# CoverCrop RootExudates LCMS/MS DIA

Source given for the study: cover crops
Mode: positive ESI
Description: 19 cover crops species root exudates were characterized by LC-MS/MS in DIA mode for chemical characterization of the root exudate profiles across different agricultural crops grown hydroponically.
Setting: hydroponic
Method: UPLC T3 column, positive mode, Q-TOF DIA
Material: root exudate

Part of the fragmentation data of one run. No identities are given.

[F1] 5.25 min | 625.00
- above 40% of base peak: 604.403 450.744 450.243
- 10-40%: 605.406 604.905 563.377 451.245 331.209 298.217 226.158 224.212 133.086 114.092
- below 10%: 84.960

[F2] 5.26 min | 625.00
- above 40% of base peak: 604.904 604.403 450.744 450.242 331.209
- 10-40%: 605.407 563.376 451.244 298.216 226.157 224.212 149.023 114.092 84.960

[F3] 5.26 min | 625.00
- above 40% of base peak: 604.905 604.403 450.243 331.209
- 10-40%: 605.407 563.378 450.745 308.222 298.216 238.159 226.157 149.024 114.092 84.960

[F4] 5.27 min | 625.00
- above 40% of base peak: 604.905 604.404 331.209 308.222
- 10-40%: 605.406 450.244 332.213 290.212 238.159 237.146 226.157 149.024 114.091 84.960

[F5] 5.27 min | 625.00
- above 40% of base peak: 604.905 604.403 331.209 308.222 290.212
- 10-40%: 605.406 332.213 309.225 238.158 226.156 224.143 149.024 114.092 84.960

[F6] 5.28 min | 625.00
- above 40% of base peak: 604.904 604.403 331.209 308.222 290.211
- 10-40%: 605.405 332.212 309.225 279.094 238.160 226.157 224.142 114.092 84.960

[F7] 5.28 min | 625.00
- above 40% of base peak: 604.404 331.209 308.223 290.212
- 10-40%: 605.407 604.906 332.213 309.227 238.159 226.158 114.092 84.960
- below 10%: 291.214 149.024

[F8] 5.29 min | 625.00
- above 40% of base peak: 331.209 308.222
- 10-40%: 604.904 604.404 332.212 290.212 238.159 226.159 114.092 84.960
- below 10%: 605.406 309.225 279.093 201.047

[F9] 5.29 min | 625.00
- above 40% of base peak: 331.209
- 10-40%: 604.906 604.403 332.212 308.223 290.212 238.159 226.158 114.092
- below 10%: 605.405 279.094 263.126 201.047 84.960

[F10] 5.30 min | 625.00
- above 40% of base peak: 331.209
- 10-40%: 604.906 604.404 332.212 308.222 238.159 226.159 114.092
- below 10%: 563.379 290.211 279.094 263.126 201.047 84.960

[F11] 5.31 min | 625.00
- above 40% of base peak: 331.209
- 10-40%: 604.904 604.403 563.377 332.213 238.159 226.159 114.092
- below 10%: 385.215 279.094 263.126 210.147 201.047 84.960

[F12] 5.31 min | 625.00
- above 40% of base peak: 331.209
- 10-40%: 604.904 604.402 563.378 385.216 332.213 263.126 238.159 226.159 114.092
- below 10%: 367.208 279.094 201.047 84.960

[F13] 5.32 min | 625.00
- above 40% of base peak: 331.209
- 10-40%: 604.403 563.377 472.255 385.216 332.213 238.159 226.159 114.092 84.960
- below 10%: 604.903 367.208 279.094 263.126

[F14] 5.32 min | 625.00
- above 40% of base peak: 331.209
- 10-40%: 563.377 472.759 472.257 385.215 367.208 332.213 263.126 238.159 226.159 114.092
- below 10%: 604.402 329.193 84.960

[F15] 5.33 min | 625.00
- above 40% of base peak: 472.256 331.209
- 10-40%: 563.377 472.758 332.213 329.194 238.159 226.159 114.092
- below 10%: 564.381 475.195 367.208 279.094 84.960

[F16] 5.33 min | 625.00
- above 40% of base peak: 472.256 331.209
- 10-40%: 564.381 563.378 475.194 472.758 332.213 238.159 226.159 114.092 84.960
- below 10%: 469.245 329.193 279.095

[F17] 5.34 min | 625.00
- above 40% of base peak: 472.758 472.256 331.209
- 10-40%: 563.377 481.285 475.194 473.259 469.244 332.213 238.159 226.159 114.091
- below 10%: 499.158 84.960

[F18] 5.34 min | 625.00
- above 40% of base peak: 472.758 472.256 331.209
- 10-40%: 563.378 499.157 481.284 475.194 473.259 469.245 238.159 226.159 114.091
- below 10%: 480.241 133.086

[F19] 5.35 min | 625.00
- above 40% of base peak: 472.758 472.256 331.209
- 10-40%: 563.378 499.158 481.286 473.259 469.246 238.160 226.159 114.092
- below 10%: 475.195 329.193 84.960

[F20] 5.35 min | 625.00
- above 40% of base peak: 472.758 472.256 331.209
- 10-40%: 563.377 548.354 499.158 481.286 479.245 473.259 329.193 238.160 226.159 114.092 84.960

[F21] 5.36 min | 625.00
- above 40% of base peak: 472.758 472.256 331.210 238.159 114.092
- 10-40%: 563.380 548.353 505.262 481.285 479.246 329.193 279.094 226.159 84.960

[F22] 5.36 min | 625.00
- above 40% of base peak: 563.377 472.257 331.209 238.160 114.091
- 10-40%: 548.354 505.262 387.200 329.195 279.093 226.159 210.149 201.047 84.960

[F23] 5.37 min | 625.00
- above 40% of base peak: 563.378 387.199 331.209 238.159 226.159 114.091 84.960
- 10-40%: 576.408 548.353 321.168 279.093 240.175 210.148 201.047

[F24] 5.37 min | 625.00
- above 40% of base peak: 576.409 563.378 387.199 331.209 238.159 226.159 117.058 114.092
- 10-40%: 544.291 321.168 279.094 240.174 210.148 84.960

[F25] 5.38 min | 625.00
- above 40% of base peak: 576.409 563.377 544.290 387.199 321.168 257.165 238.159 226.159 175.087 160.064 117.057 114.091 84.960
- 10-40%: 331.210

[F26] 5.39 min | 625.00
- above 40% of base peak: 257.165 175.087 160.063 114.091
- 10-40%: 576.408 544.291 387.199 321.167 258.168 238.159 226.159 117.058 116.050 84.960

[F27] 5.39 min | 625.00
- above 40% of base peak: 257.165 175.087 160.063
- 10-40%: 387.199 258.168 117.058 114.091
- below 10%: 576.408 544.291 242.142 238.159 226.159 133.053 104.050

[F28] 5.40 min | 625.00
- above 40% of base peak: 257.165 175.087 160.063
- 10-40%: 258.168 114.092
- below 10%: 387.200 242.141 226.159 176.090 161.067 148.076 133.053 117.058 104.050

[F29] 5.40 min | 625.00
- above 40% of base peak: 257.165 175.087 160.063
- 10-40%: 258.168
- below 10%: 242.142 176.089 161.067 148.076 146.060 133.053 117.058 114.092 105.059 104.050

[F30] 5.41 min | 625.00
- above 40% of base peak: 257.165 175.087 160.063
- 10-40%: 258.168 242.141
- below 10%: 176.089 161.066 160.191 148.076 146.060 133.052 114.091 105.059 104.050

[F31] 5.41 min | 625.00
- above 40% of base peak: 257.166 175.087 160.063
- 10-40%: 258.169 242.142
- below 10%: 494.270 176.090 161.066 160.191 148.076 146.060 141.045 133.052 114.092

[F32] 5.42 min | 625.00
- above 40% of base peak: 257.166 175.087 160.063
- 10-40%: 258.168 242.142
- below 10%: 494.771 494.270 176.090 161.066 160.192 148.076 146.060 133.053 114.091

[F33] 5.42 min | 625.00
- above 40% of base peak: 257.166 175.087 160.063
- 10-40%: 494.270 258.168 242.142
- below 10%: 494.771 176.090 161.066 160.192 148.076 146.060 133.053 114.091

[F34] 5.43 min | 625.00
- above 40% of base peak: 257.165 175.087 160.063
- 10-40%: 494.772 494.270 258.168
- below 10%: 242.142 238.160 176.090 166.087 161.066 148.076 133.052 114.092

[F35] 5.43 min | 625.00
- above 40% of base peak: 494.269 257.165 175.087 160.063
- 10-40%: 495.272 494.771 258.168 238.159 166.087 148.076 114.092
- below 10%: 604.896 242.142 133.087

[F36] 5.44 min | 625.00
- above 40% of base peak: 494.772 494.269 257.165 175.087 160.063
- 10-40%: 605.398 604.896 495.272 258.169 238.159 166.087 148.076 133.087 114.091

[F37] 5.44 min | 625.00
- above 40% of base peak: 494.772 494.269 257.165 114.091
- 10-40%: 605.397 604.895 247.217 240.176 238.160 230.191 223.135 175.087 166.087 160.063

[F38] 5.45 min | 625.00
- above 40% of base peak: 605.398 604.896 494.772 494.269 257.165 247.218 240.175 238.159 223.136 222.128 114.092
- 10-40%: 175.087 160.064 123.081

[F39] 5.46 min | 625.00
- above 40% of base peak: 605.397 604.896 494.269 292.227 247.217 240.175 238.159 223.136 222.128 123.081 114.092
- 10-40%: 518.860 257.165 226.159

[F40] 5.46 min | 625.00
- above 40% of base peak: 605.397 604.895 292.228 240.175 238.159 114.092
- 10-40%: 518.860 274.217 247.218 223.137 222.128 210.149 123.081 84.960

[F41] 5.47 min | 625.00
- above 40% of base peak: 605.398 604.896 292.228 240.175 238.160 114.092
- 10-40%: 518.860 375.235 279.094 228.166 226.158 210.148 123.081 84.960

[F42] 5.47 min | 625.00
- above 40% of base peak: 605.397 604.896 240.175 238.159 114.091
- 10-40%: 518.859 375.235 292.227 279.094 257.165 228.165 226.158 210.149 84.960

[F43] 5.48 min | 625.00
- above 40% of base peak: 605.398 604.897 238.160 114.092
- 10-40%: 518.858 376.206 375.235 279.093 240.175 230.191 226.159 210.148 201.047 84.960

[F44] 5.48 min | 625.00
- above 40% of base peak: 604.895 238.159 114.092
- 10-40%: 605.398 564.361 518.860 376.208 375.235 279.095 240.174 226.159 210.149 201.047 84.960

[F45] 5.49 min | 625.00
- above 40% of base peak: 604.898 311.179 238.159 211.090 114.092
- 10-40%: 605.397 564.362 549.288 518.859 375.236 229.101 226.160 210.149 84.960

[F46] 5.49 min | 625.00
- above 40% of base peak: 311.179 229.101 211.090 114.091
- 10-40%: 604.895 518.858 516.283 375.236 238.159 230.191 226.159 210.148 113.017 84.960

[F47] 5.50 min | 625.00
- above 40% of base peak: 311.179 229.101 211.090
- 10-40%: 518.859 516.784 516.281 375.235 312.182 238.159 114.091 113.017 84.960
- below 10%: 604.896 575.401

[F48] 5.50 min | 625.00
- above 40% of base peak: 516.282 311.179 229.100 211.090
- 10-40%: 516.784 312.182 114.092 113.017
- below 10%: 581.257 575.400 238.159 230.103 212.093 84.960

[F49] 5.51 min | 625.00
- above 40% of base peak: 516.281 311.179 229.101 211.090
- 10-40%: 517.285 516.783 312.182 114.091 113.017
- below 10%: 575.399 238.160 230.104 212.093 84.960

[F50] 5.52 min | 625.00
- above 40% of base peak: 516.784 516.282 311.179 229.101 211.090
- 10-40%: 575.400 517.285 312.182 114.092 113.017
- below 10%: 524.267 238.160 133.087 84.960

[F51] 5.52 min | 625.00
- above 40% of base peak: 516.784 516.282
- 10-40%: 575.400 517.285 311.179 229.101 211.090 133.087 114.092
- below 10%: 575.901 524.268 238.159 113.017 84.960

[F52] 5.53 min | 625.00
- above 40% of base peak: 516.784 516.282
- 10-40%: 575.903 575.400 523.275 517.286 431.226 340.191 311.179 229.100 211.091 133.087 114.092 84.960

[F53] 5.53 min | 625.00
- above 40% of base peak: 516.784 516.282 114.091
- 10-40%: 575.902 575.399 523.273 431.225 340.191 311.180 279.093 238.160 210.149 201.047 84.960

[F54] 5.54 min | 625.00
- above 40% of base peak: 575.400 516.282 431.225 114.092
- 10-40%: 575.902 523.271 516.784 279.094 242.190 238.160 230.191 210.149 201.047 84.960

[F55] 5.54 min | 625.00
- above 40% of base peak: 575.400 431.224 114.091
- 10-40%: 599.259 575.901 564.361 516.281 279.094 242.191 230.191 228.163 210.149 201.047 84.960

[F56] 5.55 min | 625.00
- above 40% of base peak: 575.903 575.398 431.225 114.091
- 10-40%: 599.260 564.364 279.093 242.191 238.159 230.190 228.161 210.149 201.046 84.960

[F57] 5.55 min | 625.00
- above 40% of base peak: 575.902 575.399 431.225 114.091
- 10-40%: 599.259 564.364 464.310 413.120 279.093 242.191 230.191 210.149 201.046 84.960

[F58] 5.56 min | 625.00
- above 40% of base peak: 575.400 114.091
- 10-40%: 599.261 575.901 564.363 464.310 431.225 413.121 242.190 230.190 226.159 210.148 201.047 84.960

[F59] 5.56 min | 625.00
- above 40% of base peak: 575.902 575.401 114.092
- 10-40%: 564.363 413.121 279.094 252.175 242.191 238.159 228.163 226.159 210.149 123.081 84.960

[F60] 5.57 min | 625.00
- above 40% of base peak: 575.902 575.400 114.091
- 10-40%: 564.362 431.224 413.122 279.094 252.174 242.191 228.161 226.159 210.149 123.081 84.959
